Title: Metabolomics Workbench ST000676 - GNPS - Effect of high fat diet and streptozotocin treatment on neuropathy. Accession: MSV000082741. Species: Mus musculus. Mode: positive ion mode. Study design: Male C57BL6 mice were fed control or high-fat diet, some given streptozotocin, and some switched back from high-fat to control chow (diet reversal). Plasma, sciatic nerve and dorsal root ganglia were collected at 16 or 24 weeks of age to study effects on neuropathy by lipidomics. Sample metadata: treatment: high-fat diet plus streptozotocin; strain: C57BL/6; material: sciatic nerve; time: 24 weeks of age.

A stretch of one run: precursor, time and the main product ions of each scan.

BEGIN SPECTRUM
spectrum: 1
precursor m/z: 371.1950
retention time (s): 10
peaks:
- 59.0623:72
- 88.1132:5
- 101.0581:5
- 111.0429:7
- 129.0531:21
- 147.0634:6
- 166.9491:17
- 241.1780:7
- 259.1864:10
- 268.2572:7
- 268.9733:54
- 310.9977:4
- 354.3312:4
- 371.1922:100
END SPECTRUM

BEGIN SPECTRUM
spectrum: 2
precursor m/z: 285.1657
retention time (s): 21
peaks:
- 71.0373:19
- 88.0636:12
- 142.0837:10
- 152.0546:12
- 153.0556:14
- 155.0284:6
- 177.0410:44
- 179.0374:63
- 184.0934:5
- 201.1207:9
- 243.1276:5
- 267.1131:5
- 267.1571:5
- 285.1625:100
END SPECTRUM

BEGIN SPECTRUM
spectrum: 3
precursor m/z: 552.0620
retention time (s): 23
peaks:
- 112.8949:100
- 114.8935:54
- 192.0161:50
- 207.9899:82
- 246.7845:24
- 270.8336:27
- 289.9901:39
- 302.7434:55
- 304.7383:25
- 320.7210:36
- 371.8581:49
- 387.9966:26
- 420.6569:45
- 453.9769:32
END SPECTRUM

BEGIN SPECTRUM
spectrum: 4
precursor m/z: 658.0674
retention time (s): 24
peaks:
- 112.8950:46
- 114.8924:25
- 136.9387:59
- 218.9415:19
- 234.9180:59
- 286.7998:18
- 292.8747:100
- 294.8723:58
- 308.8482:32
- 310.8478:22
- 316.9207:57
- 332.8944:64
- 488.8291:20
- 490.8195:19
END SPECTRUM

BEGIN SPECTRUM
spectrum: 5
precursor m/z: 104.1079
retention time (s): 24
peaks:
- 58.0675:43
- 59.0752:4
- 60.0832:59
- 104.1066:100
END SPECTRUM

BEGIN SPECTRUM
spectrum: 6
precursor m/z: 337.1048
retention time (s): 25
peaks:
- 136.9393:9
- 138.9378:32
- 140.9362:8
- 236.9150:22
- 238.9134:22
- 337.1045:100
END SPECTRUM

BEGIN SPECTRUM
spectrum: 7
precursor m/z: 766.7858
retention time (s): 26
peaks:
- 234.9153:12
- 292.8750:37
- 308.8467:14
- 316.9189:16
- 332.8929:13
- 390.8519:6
- 414.8983:7
- 472.8550:21
- 488.8295:28
- 570.8325:41
- 586.8052:31
- 668.8055:30
- 668.9462:8
- 766.7768:100
END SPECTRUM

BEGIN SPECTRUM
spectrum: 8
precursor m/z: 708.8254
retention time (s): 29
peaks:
- 176.8794:10
- 316.9156:9
- 323.1170:13
- 323.1593:19
- 332.8936:16
- 414.8819:9
- 425.1350:57
- 426.1456:8
- 427.1387:15
- 453.1624:100
- 512.8721:11
- 610.8568:22
- 648.7158:15
- 649.0178:7
END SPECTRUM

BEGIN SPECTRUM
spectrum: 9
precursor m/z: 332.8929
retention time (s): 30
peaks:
- 136.9400:100
- 234.9159:94
- 332.8955:35
END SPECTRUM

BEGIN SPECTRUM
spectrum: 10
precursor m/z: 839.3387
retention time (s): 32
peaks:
- 425.1357:58
- 453.1667:100
- 839.3399:14
END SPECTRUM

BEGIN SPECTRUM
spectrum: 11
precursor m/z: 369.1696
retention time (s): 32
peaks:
- 105.0711:11
- 112.8955:3
- 133.0688:2
- 135.0724:3
- 185.1037:3
- 203.1077:2
- 239.0617:5
- 270.9513:2
- 287.1070:4
- 310.8716:3
- 337.1419:2
- 352.2278:3
- 352.2855:2
- 369.1649:100
END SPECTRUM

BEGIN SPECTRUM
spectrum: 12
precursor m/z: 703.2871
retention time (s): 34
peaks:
- 425.1337:69
- 437.1877:7
- 453.1653:100
- 455.1732:4
END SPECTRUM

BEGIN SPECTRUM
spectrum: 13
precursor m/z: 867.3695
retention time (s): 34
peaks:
- 451.7299:4
- 453.1664:100
- 454.0561:5
- 454.3947:7
- 454.8820:6
- 867.3701:15
END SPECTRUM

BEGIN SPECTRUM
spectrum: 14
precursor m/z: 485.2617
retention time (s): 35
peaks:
- 71.0622:37
- 119.0877:2
- 425.1260:9
- 468.3385:2
- 485.2629:100
END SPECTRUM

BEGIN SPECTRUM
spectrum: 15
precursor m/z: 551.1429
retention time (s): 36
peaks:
- 453.1668:100
- 551.1405:12
END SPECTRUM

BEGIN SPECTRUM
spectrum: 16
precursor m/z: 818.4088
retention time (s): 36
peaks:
- 119.0855:10
- 281.1384:6
- 387.1792:29
- 404.2065:19
- 415.2114:100
- 432.2384:55
- 818.4121:35
END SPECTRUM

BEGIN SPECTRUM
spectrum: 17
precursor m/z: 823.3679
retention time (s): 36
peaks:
- 409.1617:28
- 437.1935:100
- 823.3645:46
END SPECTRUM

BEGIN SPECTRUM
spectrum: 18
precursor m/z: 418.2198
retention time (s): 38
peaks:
- 119.0858:45
- 120.0886:45
- 121.0935:13
- 122.0955:2
- 135.0794:5
- 136.0832:3
- 137.0848:3
- 284.1375:2
- 383.2241:2
- 401.1974:2
- 418.2182:100
END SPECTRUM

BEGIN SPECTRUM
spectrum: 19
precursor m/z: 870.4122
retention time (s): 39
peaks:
- 453.1664:21
- 454.1707:43
- 455.1683:100
- 456.1705:81
END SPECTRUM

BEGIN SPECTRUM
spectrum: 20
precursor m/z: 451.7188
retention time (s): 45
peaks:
- 175.0193:47
- 239.1471:29
- 275.0539:36
- 280.2693:26
- 331.1230:100
- 387.1909:79
- 391.3008:75
- 395.0868:32
- 395.1093:68
- 410.1836:72
- 434.2230:52
- 434.8755:74
- 434.8942:55
- 435.1808:26
END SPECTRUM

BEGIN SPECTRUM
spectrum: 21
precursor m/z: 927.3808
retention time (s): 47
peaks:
- 453.1581:19
- 513.1210:5
- 513.1796:100
- 867.3604:64
- 927.3832:83
END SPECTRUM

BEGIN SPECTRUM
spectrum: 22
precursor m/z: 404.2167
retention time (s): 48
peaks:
- 175.0159:14
- 275.0676:6
- 331.1303:58
- 387.1934:100
- 404.2183:11
END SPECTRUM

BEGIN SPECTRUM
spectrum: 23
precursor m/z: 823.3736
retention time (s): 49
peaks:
- 409.1710:22
- 437.1923:100
- 823.3779:65
END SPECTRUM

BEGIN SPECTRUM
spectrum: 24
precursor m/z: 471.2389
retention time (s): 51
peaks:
- 59.0626:55
- 74.0988:10
- 102.1273:20
- 103.1337:15
- 119.0832:15
- 133.0844:20
- 229.0592:10
- 282.2797:27
- 327.2194:12
- 328.1921:15
- 411.1764:11
- 453.1551:60
- 454.2859:18
- 454.3468:100
END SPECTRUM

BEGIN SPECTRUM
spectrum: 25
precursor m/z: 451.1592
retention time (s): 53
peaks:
- 119.0861:2
- 165.0314:2
- 175.0153:4
- 231.0782:2
- 275.0659:2
- 321.0251:2
- 331.1319:21
- 377.0927:8
- 387.1918:10
- 391.1666:2
- 395.1020:23
- 433.1558:9
- 434.1783:10
- 451.1633:100
END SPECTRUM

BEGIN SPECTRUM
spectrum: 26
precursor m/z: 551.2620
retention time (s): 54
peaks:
- 59.0630:5
- 136.9386:1
- 137.0708:2
- 417.0516:1
- 437.1859:1
- 438.1890:1
- 451.1643:1
- 453.1663:19
- 491.1252:11
- 506.2336:1
- 513.1198:1
- 516.2717:1
- 549.4984:1
- 551.2661:100
END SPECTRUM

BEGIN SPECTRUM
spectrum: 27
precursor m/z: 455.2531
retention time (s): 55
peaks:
- 59.0634:42
- 455.2528:100
END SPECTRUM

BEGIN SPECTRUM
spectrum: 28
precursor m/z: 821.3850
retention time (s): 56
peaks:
- 407.1803:78
- 437.1933:100
- 453.1698:9
- 479.2381:6
- 821.3785:66
END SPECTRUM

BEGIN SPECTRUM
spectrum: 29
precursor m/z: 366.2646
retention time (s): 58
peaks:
- 88.1131:100
- 279.0941:5
- 349.2892:4
- 366.2627:35
END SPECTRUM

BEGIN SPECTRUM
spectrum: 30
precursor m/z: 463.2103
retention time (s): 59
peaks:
- 59.0626:12
- 119.0848:1
- 227.0219:2
- 257.0409:2
- 381.0899:1
- 403.1440:1
- 403.2065:2
- 417.2200:1
- 418.2276:5
- 421.1705:1
- 422.1736:6
- 433.1920:3
- 446.1327:1
- 463.2106:100
END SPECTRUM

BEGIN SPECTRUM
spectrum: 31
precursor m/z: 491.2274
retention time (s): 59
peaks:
- 59.0626:12
- 119.0837:1
- 120.0868:1
- 279.1209:1
- 283.0863:1
- 409.2009:2
- 414.1838:1
- 414.1938:1
- 429.1571:1
- 430.9522:2
- 432.2282:1
- 473.2572:1
- 474.2525:1
- 491.2321:100
END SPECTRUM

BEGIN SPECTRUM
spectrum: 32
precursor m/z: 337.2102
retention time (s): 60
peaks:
- 59.0634:62
- 119.0882:3
- 133.0662:7
- 187.1078:3
- 201.0453:3
- 279.0882:8
- 337.2128:100
END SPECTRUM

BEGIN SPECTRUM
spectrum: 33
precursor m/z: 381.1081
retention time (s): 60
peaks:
- 102.1291:12
- 103.1311:3
- 149.0214:1
- 168.0676:1
- 185.0943:1
- 280.1011:1
- 298.9480:1
- 320.9413:1
- 321.1551:1
- 362.9479:1
- 363.3217:1
- 364.1824:1
- 364.2510:1
- 381.1106:100
END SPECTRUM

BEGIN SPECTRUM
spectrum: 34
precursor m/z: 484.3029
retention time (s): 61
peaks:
- 88.1130:39
- 89.0613:2
- 133.0861:3
- 327.2045:10
- 425.2100:2
- 467.3596:11
- 484.3029:100
END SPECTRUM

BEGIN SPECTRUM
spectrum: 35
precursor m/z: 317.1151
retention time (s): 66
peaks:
- 123.1193:3
- 246.2306:7
- 254.2556:4
- 256.9660:9
- 264.2428:9
- 281.2498:11
- 282.2523:55
- 299.2568:5
- 300.2633:31
- 317.1157:100
END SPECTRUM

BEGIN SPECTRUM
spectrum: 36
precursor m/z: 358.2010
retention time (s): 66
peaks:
- 59.0632:4
- 91.0565:4
- 149.0238:11
- 173.1339:5
- 205.0864:9
- 229.0424:6
- 256.9620:21
- 281.2490:5
- 309.2005:6
- 309.2448:4
- 313.1435:31
- 341.0927:51
- 341.1870:5
- 358.2019:100
END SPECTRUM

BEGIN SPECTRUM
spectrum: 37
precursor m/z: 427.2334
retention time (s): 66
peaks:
- 59.0636:13
- 88.1116:2
- 89.1134:1
- 119.0842:6
- 133.0641:2
- 185.1153:1
- 262.9800:3
- 285.2545:1
- 286.2482:4
- 368.8601:1
- 385.1763:1
- 395.1748:2
- 410.2694:2
- 427.2354:100
END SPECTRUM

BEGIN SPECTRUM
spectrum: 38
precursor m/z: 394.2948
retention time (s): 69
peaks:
- 69.0363:3
- 335.1274:10
- 335.2210:64
- 358.2247:3
- 377.3141:7
- 394.2975:100
END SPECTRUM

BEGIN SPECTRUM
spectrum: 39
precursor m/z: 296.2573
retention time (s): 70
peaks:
- 149.0233:100
- 205.0850:18
- 279.1583:29
- 296.2567:11
END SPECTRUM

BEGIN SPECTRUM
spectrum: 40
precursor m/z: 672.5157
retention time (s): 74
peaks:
- 274.2719:100
- 599.2541:12
- 655.3128:43
- 672.5203:23
END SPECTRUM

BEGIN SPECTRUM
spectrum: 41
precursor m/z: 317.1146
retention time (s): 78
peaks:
- 119.0869:1
- 134.1089:1
- 196.9638:2
- 233.1511:1
- 254.2507:2
- 256.2575:2
- 256.9627:11
- 258.2476:2
- 264.2376:3
- 274.9732:1
- 282.2496:7
- 300.2166:2
- 300.2608:5
- 317.1147:100
END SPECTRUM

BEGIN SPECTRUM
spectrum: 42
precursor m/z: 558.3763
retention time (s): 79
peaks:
- 88.1128:16
- 104.1045:3
- 143.0763:1
- 143.1168:3
- 162.9555:2
- 372.2330:5
- 437.1693:2
- 444.9796:2
- 498.2403:6
- 499.2194:18
- 523.3846:3
- 523.8869:2
- 541.3274:1
- 558.3751:100
END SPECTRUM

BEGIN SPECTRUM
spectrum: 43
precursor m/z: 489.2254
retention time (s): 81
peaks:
- 59.0626:21
- 105.0742:1
- 119.0845:5
- 133.0664:4
- 134.0678:2
- 135.0782:2
- 249.1138:7
- 250.1139:5
- 309.1667:2
- 310.1786:2
- 416.2135:7
- 471.2827:2
- 472.2847:14
- 489.2256:100
END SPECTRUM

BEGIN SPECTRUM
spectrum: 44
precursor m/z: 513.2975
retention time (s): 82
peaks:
- 59.0627:10
- 71.0629:1
- 99.0930:1
- 327.1963:3
- 328.2067:4
- 379.1021:1
- 453.1556:17
- 453.1830:7
- 454.2350:7
- 454.2572:3
- 496.3958:1
- 513.2978:100
END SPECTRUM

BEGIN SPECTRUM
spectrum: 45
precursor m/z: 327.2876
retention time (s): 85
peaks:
- 98.9839:26
- 152.0626:8
- 153.0652:6
- 174.9913:16
- 215.0257:6
- 250.9974:19
- 251.0460:9
- 267.1635:100
- 268.1630:6
- 285.1722:9
- 286.1715:6
- 291.2653:7
- 309.2802:8
- 327.2918:10
END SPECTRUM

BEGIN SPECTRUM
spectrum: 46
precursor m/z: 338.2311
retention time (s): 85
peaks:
- 59.0631:100
- 60.0651:16
- 60.0858:16
- 145.0975:6
- 149.0263:10
- 149.1283:5
- 170.0908:9
- 237.1303:6
- 246.1924:7
- 280.1023:11
- 303.2664:7
- 321.2038:7
- 321.2417:7
- 321.2657:29
END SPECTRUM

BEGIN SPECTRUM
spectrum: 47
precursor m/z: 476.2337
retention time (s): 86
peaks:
- 431.1732:100
- 441.3411:4
- 459.2790:5
- 476.2345:68
END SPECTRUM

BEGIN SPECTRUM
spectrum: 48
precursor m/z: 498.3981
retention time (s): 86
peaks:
- 89.0612:5
- 133.0865:7
- 177.1104:4
- 184.0748:16
- 185.0747:5
- 186.0768:5
- 243.2390:4
- 327.2034:23
- 372.9773:4
- 438.1974:3
- 438.2289:3
- 481.2527:7
- 481.3766:30
- 498.4001:100
END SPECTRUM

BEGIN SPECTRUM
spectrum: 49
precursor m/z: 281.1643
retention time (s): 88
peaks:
- 122.0305:5
- 149.0229:67
- 150.0269:97
- 151.0277:100
- 206.0881:7
- 207.0905:17
- 281.1650:29
END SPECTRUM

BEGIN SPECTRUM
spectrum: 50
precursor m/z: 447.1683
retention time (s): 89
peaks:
- 223.0493:5
- 267.1646:91
- 279.1157:4
- 285.1705:6
- 327.1826:38
- 327.2197:7
- 387.2476:12
- 388.2588:18
- 391.1160:6
- 447.1692:100
END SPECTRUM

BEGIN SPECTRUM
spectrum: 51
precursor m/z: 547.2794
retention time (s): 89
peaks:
- 59.0629:9
- 89.0615:1
- 119.0838:7
- 184.0713:5
- 185.0731:2
- 279.1265:1
- 291.2314:2
- 383.1474:4
- 403.2378:2
- 404.2400:2
- 460.2565:1
- 529.3705:2
- 530.3786:18
- 547.2740:100
END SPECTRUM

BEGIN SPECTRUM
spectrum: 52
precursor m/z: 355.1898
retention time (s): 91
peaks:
- 59.0621:22
- 119.0948:6
- 135.0838:9
- 149.0230:15
- 153.0575:4
- 159.1163:22
- 179.1028:5
- 190.9136:5
- 205.1242:13
- 221.1126:13
- 273.1805:71
- 295.1902:17
- 337.2982:6
- 355.1863:100
END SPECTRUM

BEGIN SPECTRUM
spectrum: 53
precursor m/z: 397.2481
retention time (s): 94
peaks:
- 59.0622:42
- 107.0832:3
- 119.0882:7
- 133.0640:15
- 133.0912:3
- 135.0787:5
- 199.1188:3
- 207.1011:8
- 245.1173:2
- 247.1345:5
- 263.1291:7
- 271.1550:3
- 296.1881:8
- 397.2493:100
END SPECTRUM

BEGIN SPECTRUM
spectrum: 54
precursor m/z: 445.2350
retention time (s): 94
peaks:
- 59.0624:31
- 172.1175:5
- 223.0470:29
- 267.1610:11
- 271.1971:6
- 279.1102:14
- 333.0495:13
- 333.0770:31
- 335.1598:5
- 335.1740:8
- 385.1221:16
- 385.2246:7
- 389.1287:38
- 445.2322:100
END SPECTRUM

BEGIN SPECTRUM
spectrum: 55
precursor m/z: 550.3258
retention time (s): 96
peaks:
- 119.0859:30
- 133.0647:8
- 235.1432:5
- 237.1653:25
- 279.1266:5
- 297.1266:7
- 309.1364:17
- 413.1957:13
- 416.2033:4
- 489.2401:6
- 505.2624:4
- 507.2376:7
- 533.2899:100
END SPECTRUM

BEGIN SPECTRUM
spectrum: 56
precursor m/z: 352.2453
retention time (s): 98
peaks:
- 59.0648:6
- 74.0979:100
- 196.0687:6
- 202.1398:11
- 293.1740:18
- 317.2474:5
- 335.2077:10
- 335.2749:12
- 352.2431:72
END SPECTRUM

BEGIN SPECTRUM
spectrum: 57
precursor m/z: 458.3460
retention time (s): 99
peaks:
- 59.0625:5
- 85.0320:4
- 133.0645:4
- 133.0852:5
- 165.0975:7
- 297.2960:7
- 315.1774:28
- 315.1944:5
- 341.2744:4
- 400.3430:66
- 423.3450:5
- 441.3197:36
- 441.3345:9
- 458.3427:100
END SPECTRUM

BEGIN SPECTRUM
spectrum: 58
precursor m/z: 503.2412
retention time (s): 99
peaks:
- 59.0630:11
- 88.1143:4
- 105.0688:6
- 119.0852:7
- 120.9666:3
- 164.0063:4
- 251.1085:4
- 339.2822:3
- 340.2917:11
- 383.1795:6
- 397.1567:3
- 444.2820:13
- 460.2439:14
- 503.2416:100
END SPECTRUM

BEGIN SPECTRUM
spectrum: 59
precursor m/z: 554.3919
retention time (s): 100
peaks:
- 184.0720:10
- 478.3271:5
- 496.3392:100
- 554.3923:19
END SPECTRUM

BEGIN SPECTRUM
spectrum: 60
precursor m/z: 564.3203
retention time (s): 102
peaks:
- 88.1121:22
- 119.0868:4
- 133.0620:2
- 133.0733:2
- 279.1232:3
- 413.1970:9
- 435.1671:2
- 477.2319:3
- 504.2871:3
- 506.3621:2
- 547.2260:2
- 547.2609:12
- 547.3473:2
- 564.3206:100
END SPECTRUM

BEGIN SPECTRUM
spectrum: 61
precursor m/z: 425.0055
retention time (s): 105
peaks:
- 89.0608:14
- 133.0866:24
- 134.0889:4
- 177.1121:7
- 239.1490:100
- 240.1508:39
- 407.3383:26
- 408.2561:4
- 408.3434:46
END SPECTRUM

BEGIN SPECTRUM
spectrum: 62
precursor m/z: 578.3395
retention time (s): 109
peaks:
- 88.1140:10
- 435.1685:4
- 457.2003:100
- 518.2538:97
- 578.3386:62
END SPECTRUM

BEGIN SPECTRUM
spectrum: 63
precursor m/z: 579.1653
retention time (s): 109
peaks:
- 301.1407:100
- 457.2034:7
- 458.2048:21
- 519.2565:22
- 549.1548:9
- 579.1698:28
END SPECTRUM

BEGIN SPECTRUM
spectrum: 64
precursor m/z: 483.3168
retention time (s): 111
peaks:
- 236.1490:6
- 332.1469:4
- 340.2909:11
- 340.3080:4
- 341.2972:10
- 342.2952:41
- 363.1860:6
- 422.2563:4
- 423.3143:2
- 465.3071:6
- 466.2075:4
- 466.2276:3
- 466.3940:3
- 483.3161:100
END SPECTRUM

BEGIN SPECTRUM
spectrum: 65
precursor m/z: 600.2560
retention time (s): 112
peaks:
- 184.0734:4
- 243.9629:6
- 415.2388:5
- 415.2588:11
- 466.2038:11
- 502.2957:7
- 539.2076:100
- 540.2409:18
- 540.2645:6
- 600.2543:98
END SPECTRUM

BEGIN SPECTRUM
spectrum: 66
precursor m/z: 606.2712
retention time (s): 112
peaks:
- 161.9632:5
- 321.2064:9
- 457.2011:39
- 463.2060:9
- 475.2301:7
- 500.2477:5
- 503.2079:23
- 518.2343:11
- 518.2538:37
- 524.2706:26
- 546.2350:46
- 546.2560:100
- 548.3699:15
- 606.2689:58
END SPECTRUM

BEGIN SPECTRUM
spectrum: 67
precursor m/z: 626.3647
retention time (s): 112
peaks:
- 220.0368:2
- 276.0632:4
- 463.2172:8
- 464.3130:3
- 485.2585:6
- 542.3215:54
- 544.3386:20
- 554.3091:2
- 565.1918:3
- 566.3111:3
- 572.3299:7
- 590.3428:12
- 608.3539:9
- 626.3572:100
END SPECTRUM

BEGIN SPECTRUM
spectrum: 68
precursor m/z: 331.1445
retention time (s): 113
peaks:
- 149.0210:4
- 205.1016:4
- 220.1240:64
- 223.1476:7
- 235.1474:100
- 281.1047:5
- 313.1343:10
- 314.1480:6
- 331.1459:16
END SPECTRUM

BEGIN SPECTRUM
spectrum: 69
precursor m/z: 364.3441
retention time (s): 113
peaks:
- 86.0772:6
- 151.0990:16
- 156.1406:13
- 195.1259:10
- 235.0470:6
- 251.0405:10
- 252.0483:16
- 281.1841:6
- 323.2254:5
- 347.1786:12
- 347.2403:4
- 347.3021:7
- 347.3127:6
- 364.3427:100
END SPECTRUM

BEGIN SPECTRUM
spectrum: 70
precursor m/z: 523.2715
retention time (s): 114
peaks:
- 59.0623:6
- 104.1078:22
- 105.1118:5
- 184.0732:100
- 185.0756:27
- 340.2936:6
- 505.3484:56
END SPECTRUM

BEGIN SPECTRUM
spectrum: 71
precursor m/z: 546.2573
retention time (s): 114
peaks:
- 104.1080:4
- 105.1101:3
- 146.9801:3
- 179.9797:3
- 321.2093:5
- 457.2023:11
- 486.2671:18
- 487.2700:59
- 500.2430:3
- 503.2094:10
- 518.2521:7
- 546.2584:100
END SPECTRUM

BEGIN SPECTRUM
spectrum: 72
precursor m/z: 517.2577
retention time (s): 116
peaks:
- 59.0637:5
- 103.0852:4
- 104.1045:3
- 119.0447:3
- 119.0836:23
- 133.0660:4
- 328.2934:4
- 383.1855:5
- 457.2007:5
- 457.2949:5
- 458.3039:9
- 459.3699:4
- 459.3897:4
- 517.2609:100
END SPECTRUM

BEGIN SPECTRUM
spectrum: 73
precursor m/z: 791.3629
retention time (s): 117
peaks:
- 282.2798:14
- 283.2827:8
- 300.2879:10
- 301.1448:5
- 301.2920:8
- 435.1704:6
- 457.1516:100
- 513.2144:93
- 605.5522:6
- 606.5526:43
- 791.3607:77
END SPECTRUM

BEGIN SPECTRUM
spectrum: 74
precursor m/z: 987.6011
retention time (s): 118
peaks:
- 339.2900:3
- 367.2825:13
- 462.2956:4
- 480.3071:30
- 508.3019:17
- 987.6015:100
END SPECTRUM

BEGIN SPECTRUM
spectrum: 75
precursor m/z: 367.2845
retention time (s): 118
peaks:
- 88.1132:34
- 89.0783:2
- 89.1161:11
- 95.0840:2
- 179.1885:2
- 265.2546:2
- 279.1705:1
- 301.1378:2
- 322.3130:7
- 367.2803:100
END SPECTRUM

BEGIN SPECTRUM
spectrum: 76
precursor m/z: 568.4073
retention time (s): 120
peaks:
- 184.0730:10
- 492.3423:6
- 510.3553:100
- 568.4097:17
END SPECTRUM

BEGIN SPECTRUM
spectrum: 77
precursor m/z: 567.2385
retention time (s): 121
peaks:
- 59.0630:12
- 104.1079:1
- 466.1772:1
- 480.3535:2
- 482.2471:1
- 482.2656:1
- 505.2168:1
- 509.3112:2
- 525.2435:2
- 526.2177:1
- 526.2441:4
- 532.3207:1
- 550.2795:1
- 567.2389:100
END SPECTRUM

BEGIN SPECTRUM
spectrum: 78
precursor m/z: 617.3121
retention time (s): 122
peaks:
- 86.0711:8
- 104.1079:4
- 327.2909:6
- 364.1781:4
- 416.2553:6
- 418.2547:7
- 473.2560:20
- 473.2743:11
- 531.2700:4
- 532.3355:100
- 587.2977:6
END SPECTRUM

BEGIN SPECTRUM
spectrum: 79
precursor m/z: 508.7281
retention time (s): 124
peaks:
- 367.2838:100
- 368.2847:8
- 491.2180:6
END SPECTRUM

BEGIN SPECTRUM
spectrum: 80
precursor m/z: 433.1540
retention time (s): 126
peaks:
- 147.0203:3
- 147.1155:3
- 223.0511:4
- 244.9959:5
- 271.2066:3
- 279.1156:3
- 321.0287:16
- 335.1768:3
- 377.0907:37
- 416.2147:5
- 433.1542:100
END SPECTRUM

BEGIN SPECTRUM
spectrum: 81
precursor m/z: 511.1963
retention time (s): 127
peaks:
- 104.1081:23
- 105.1111:6
- 124.9996:6
- 184.0733:100
- 185.0765:28
- 328.2930:6
- 455.1316:11
- 492.3465:5
- 493.3487:55
- 511.1979:37
END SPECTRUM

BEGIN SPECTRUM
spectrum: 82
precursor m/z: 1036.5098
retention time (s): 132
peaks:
- 397.1996:6
- 506.3577:14
- 531.2743:100
- 548.3005:52
- 1036.5090:62
END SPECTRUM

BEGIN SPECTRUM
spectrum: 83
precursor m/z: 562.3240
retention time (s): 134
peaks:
- 441.2076:78
- 502.2593:100
- 503.2542:13
- 531.2764:5
END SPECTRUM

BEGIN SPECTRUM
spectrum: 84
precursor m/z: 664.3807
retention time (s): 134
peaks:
- 132.1394:4
- 295.1151:2
- 527.2930:3
- 531.2751:5
- 535.2328:8
- 549.4896:9
- 591.2865:2
- 647.3588:50
- 664.3907:100
END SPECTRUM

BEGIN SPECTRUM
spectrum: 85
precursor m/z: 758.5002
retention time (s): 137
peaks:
- 441.2067:49
- 502.2600:85
- 758.4968:100
END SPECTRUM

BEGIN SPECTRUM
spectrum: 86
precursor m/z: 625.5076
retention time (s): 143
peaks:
- 59.0606:3
- 219.1729:2
- 271.1221:1
- 301.1431:2
- 311.2507:1
- 347.2689:1
- 347.2925:2
- 347.3064:2
- 524.3528:3
- 565.1615:2
- 565.1917:3
- 565.3074:1
- 565.3444:1
- 625.4996:100
END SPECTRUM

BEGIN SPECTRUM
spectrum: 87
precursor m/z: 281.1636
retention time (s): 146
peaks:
- 122.0332:5
- 149.0238:58
- 150.0270:91
- 151.0282:100
- 205.0843:6
- 206.0892:7
- 207.0925:22
- 281.1673:24
END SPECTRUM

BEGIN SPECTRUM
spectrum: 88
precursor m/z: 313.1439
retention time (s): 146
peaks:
- 59.0616:5
- 91.0562:73
- 149.0233:100
- 205.0828:31
- 253.1397:5
- 253.2105:4
- 281.2488:4
- 295.1880:7
- 296.2006:7
- 296.2268:5
- 313.1474:57
END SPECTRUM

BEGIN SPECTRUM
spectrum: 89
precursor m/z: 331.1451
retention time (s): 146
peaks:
- 98.9851:7
- 149.0227:9
- 205.1053:11
- 206.0910:9
- 220.1252:84
- 223.1474:8
- 225.0635:7
- 235.1492:87
- 236.1211:10
- 251.1436:7
- 313.1312:7
- 314.1504:14
- 314.2725:7
- 331.1458:100
END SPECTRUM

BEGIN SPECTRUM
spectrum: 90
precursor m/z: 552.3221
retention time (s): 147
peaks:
- 59.0639:2
- 88.1131:22
- 119.0881:1
- 184.0697:4
- 235.1572:2
- 279.1611:2
- 331.1468:6
- 429.0819:1
- 476.2291:7
- 491.2655:2
- 535.2841:6
- 552.3268:100
END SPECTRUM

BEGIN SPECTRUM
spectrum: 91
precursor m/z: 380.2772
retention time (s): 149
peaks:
- 102.1289:100
- 149.0216:5
- 195.1265:6
- 321.2115:21
- 363.3051:9
- 380.2809:39
END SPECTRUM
